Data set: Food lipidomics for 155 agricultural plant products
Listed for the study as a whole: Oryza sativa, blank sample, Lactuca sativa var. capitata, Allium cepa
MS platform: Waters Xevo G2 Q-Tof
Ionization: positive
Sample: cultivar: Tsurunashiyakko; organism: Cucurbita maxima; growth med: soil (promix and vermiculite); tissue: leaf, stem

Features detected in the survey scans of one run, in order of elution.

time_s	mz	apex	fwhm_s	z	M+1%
400	708.681	6.3e2	2	-	-
400	1445.960	5.2e2	17	1	99
400	519.552	4.8e2	3	-	-
400	900.660	3.3e2	3	-	-
400	897.732	2.9e2	2	-	-
400	893.541	1.6e3	2	-	-
400	1463.979	1.5e3	5	1	58
400	896.695	8.1e2	3	-	-
400	695.467	4.8e2	1	-	-
400	537.562	4.7e2	2	-	-
400	738.705	3.7e2	2	-	-
400	759.587	3.1e2	2	-	-
400	714.501	5.8e2	8	-	-
400	544.551	5.2e2	2	-	-
400	886.764	5.0e2	5	-	-
400	572.530	3.8e2	2	-	-
400	784.586	8.3e2	6	-	-
400	846.696	7.8e2	4	1	48
400	899.649	5.1e2	2	-	-
400	887.756	4.3e2	1	-	-
400	671.467	3.8e2	3	-	-
400	734.676	3.0e2	2	-	-
401	757.554	1.2e3	16	-	-
401	924.729	6.4e2	2	-	-
401	779.551	5.4e2	6	-	-
401	874.579	5.2e2	3	-	-
401	1077.848	4.9e2	2	-	-
401	782.577	4.6e2	3	-	-
401	781.550	4.4e2	7	-	-
401	1102.846	4.3e2	1	-	-
401	868.681	3.8e2	2	-	-
401	930.616	3.7e2	3	-	-
401	1459.956	3.6e2	3	-	-
401	536.510	1.4e3	11	-	-
401	505.498	1.2e3	4	-	-
401	338.340	7.5e2	3	-	-
401	766.638	4.3e2	4	-	-
401	568.423	4.2e2	6	-	-
401	751.604	3.4e2	1	-	-
401	391.290	1.2e3	2	-	-
401	712.496	9.6e2	3	-	-
401	898.665	6.2e2	2	-	-
401	896.710	5.2e2	4	-	-
401	582.594	4.5e2	4	-	-
401	710.498	4.0e2	4	-	-
401	574.501	3.1e2	2	-	-
401	427.383	2.9e2	3	-	-
401	1026.826	2.9e2	2	-	-
401	895.553	4.3e2	3	-	-
402	779.535	5.7e2	3	-	-
402	750.584	5.2e2	3	-	-
402	1103.836	4.5e2	3	-	-
402	870.638	8.0e2	2	-	-
402	536.423	7.1e2	2	-	-
402	884.706	6.7e2	6	1	29
402	413.804	6.3e2	2	-	-
402	1460.977	6.0e2	1	-	-
402	785.566	4.4e2	2	-	-
402	714.522	4.3e2	2	-	-
402	566.553	4.0e2	4	-	-
402	860.723	9.6e2	2	-	-
402	884.720	7.0e2	3	1	28
402	710.628	6.5e2	7	1	73
402	924.711	5.2e2	2	1	90
402	917.699	4.7e2	2	-	-
402	691.512	4.7e2	6	-	-
402	852.623	3.8e2	3	-	-
403	537.513	4.7e2	1	-	-
403	781.552	4.4e2	1	-	-
403	1058.826	1.6e3	3	-	-
403	918.712	6.1e2	5	-	-
403	893.556	1.2e3	3	-	-
403	188.958	1.1e3	11	-	-
403	780.559	7.0e2	5	-	-
403	792.561	4.9e2	3	-	-
403	782.539	4.3e2	2	-	-
403	786.610	3.8e2	2	-	-
403	766.647	3.2e2	2	-	-
403	703.629	3.2e2	3	-	-
403	758.569	1.3e3	7	-	-
403	850.617	1.3e3	4	1	54
403	872.712	1.1e3	2	-	-
403	873.557	9.5e2	2	-	-
403	712.476	6.8e2	2	-	-
403	582.577	5.8e2	3	-	-
403	693.451	5.4e2	5	-	-
403	842.601	5.2e2	2	-	-
404	757.563	1.0e3	4	-	-
404	899.665	5.1e2	2	-	-
404	873.594	1.5e3	3	-	-
404	750.621	9.1e2	2	-	-
404	553.545	5.2e2	1	-	-
404	898.723	4.5e2	3	-	-
404	553.439	1.4e3	4	1	50
404	892.537	7.6e2	16	-	-
404	551.420	5.9e2	3	-	-
404	725.606	4.3e2	3	-	-
404	785.581	3.6e2	2	-	-
404	847.703	3.4e2	4	-	-
404	851.721	3.2e2	4	-	-
